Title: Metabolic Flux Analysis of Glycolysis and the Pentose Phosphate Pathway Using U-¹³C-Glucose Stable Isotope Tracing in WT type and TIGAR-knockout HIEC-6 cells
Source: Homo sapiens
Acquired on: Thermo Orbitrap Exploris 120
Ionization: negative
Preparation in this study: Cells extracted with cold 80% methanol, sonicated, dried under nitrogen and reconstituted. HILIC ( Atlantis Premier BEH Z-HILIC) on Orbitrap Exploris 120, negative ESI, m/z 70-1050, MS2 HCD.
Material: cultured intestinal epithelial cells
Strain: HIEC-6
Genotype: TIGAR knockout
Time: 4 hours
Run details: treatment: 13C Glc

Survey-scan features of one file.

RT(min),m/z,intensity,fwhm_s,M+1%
5.75,318.8768,2.9e5,9,-
5.75,597.8802,2.7e5,4,-
5.75,589.7587,2.6e5,6,-
5.75,554.8232,2.5e5,4,-
5.76,196.9008,1.0e6,7,-
5.76,601.7147,1.8e5,4,-
5.76,196.8899,8.0e5,4,-
5.76,532.8410,4.1e5,5,-
5.77,366.9908,5.7e5,9,-
5.77,168.9894,4.9e5,15,-
5.77,262.8145,2.6e5,5,-
5.77,687.7358,1.8e5,4,-
5.78,354.8385,5.8e5,5,-
5.78,567.0366,4.3e5,2,-
5.78,247.0320,4.3e5,2,-
5.78,408.0117,4.8e5,2,-
5.78,426.9236,3.3e5,5,-
5.78,691.0268,1.2e6,2,11
5.78,575.0816,8.5e5,2,-
5.78,593.0499,5.3e5,2,-
5.78,823.9394,3.7e5,2,22
5.78,822.9416,2.3e5,2,-
5.78,299.8245,1.8e5,5,-
5.78,563.0324,1.8e5,2,-
5.78,724.9647,1.7e5,1,70
5.79,670.9933,6.4e5,2,22
5.79,574.0677,3.7e5,2,-
5.79,336.8280,3.4e5,5,-
5.79,99.9257,2.7e5,5,-
5.79,535.0372,2.0e5,2,-
5.79,598.0662,2.0e5,2,-
5.79,456.8461,1.9e5,11,-
5.79,276.8152,7.2e5,5,13
5.79,323.0286,2.5e5,2,-
5.79,696.0435,2.3e5,2,-
5.79,713.0087,1.8e5,2,-
5.80,158.9391,1.0e6,6,-
5.80,444.9342,5.7e5,6,15
5.80,168.9812,4.0e5,3,-
5.80,78.9601,1.9e5,1,-
5.80,545.9811,1.7e5,2,-
5.80,196.9010,5.3e5,4,18
5.80,179.8920,3.7e5,4,-
5.81,136.8920,6.5e5,1,-
5.81,191.0197,4.9e5,13,9
5.81,287.9210,2.4e5,3,-
5.81,431.0389,8.1e5,5,-
5.81,308.0055,2.9e5,2,-
5.81,363.9251,2.0e5,2,-
5.81,385.0014,1.7e5,2,-
5.82,210.0286,8.4e5,2,-
5.82,329.9874,3.1e5,2,-
5.82,362.9733,2.8e5,2,-
5.82,358.9477,1.8e5,2,-
5.82,362.9521,3.9e5,2,-
5.82,363.9645,3.4e5,2,-
5.82,363.0194,2.7e5,2,-
5.82,427.9642,2.5e5,2,-
5.82,421.0645,2.1e5,2,-
5.82,192.0180,1.8e5,2,-
5.83,427.0259,2.7e5,3,26
5.83,296.8094,2.0e5,3,-
5.83,85.0043,2.1e5,17,-
5.83,318.8676,1.7e5,8,-
5.83,296.8314,1.7e5,2,-
5.84,199.8513,8.3e5,2,-
5.84,201.0255,5.1e5,10,-
5.84,275.8722,3.2e5,7,-
5.84,352.8495,2.8e5,4,-
5.84,374.7974,2.7e5,3,29
5.84,336.8782,2.7e5,6,27
5.84,356.7869,1.8e5,7,-
5.85,136.8917,1.2e6,3,-
5.86,191.9838,5.6e5,10,-
5.86,256.8617,4.6e5,7,-
5.86,445.0531,6.2e5,2,15
5.86,135.8948,4.7e5,6,-
5.87,198.8991,3.1e5,2,-
5.87,259.0233,3.4e5,2,-
5.87,467.0912,2.1e5,2,-
5.87,296.8353,1.7e5,11,-
5.88,292.8367,9.9e5,12,-
5.88,276.8205,9.4e5,12,-
5.88,316.7790,8.2e5,10,35
5.88,192.9114,5.0e5,3,-
5.88,296.8292,6.3e5,12,-
5.88,154.9656,5.9e5,1,-
5.88,130.0227,5.6e5,1,-
5.88,165.0193,3.3e5,2,-
5.88,372.8084,2.5e5,11,36
5.88,121.0295,2.1e5,3,-
5.89,129.0193,5.5e5,1,-
5.89,112.0121,2.9e5,1,-
5.89,175.0158,7.2e5,1,13
5.89,192.9114,4.4e5,1,-
5.89,176.8952,4.3e5,5,-
5.89,190.9860,2.4e5,9,-
5.90,236.9713,1.2e6,25,-
5.90,395.9817,6.9e5,2,17
5.90,118.9269,2.8e5,5,-
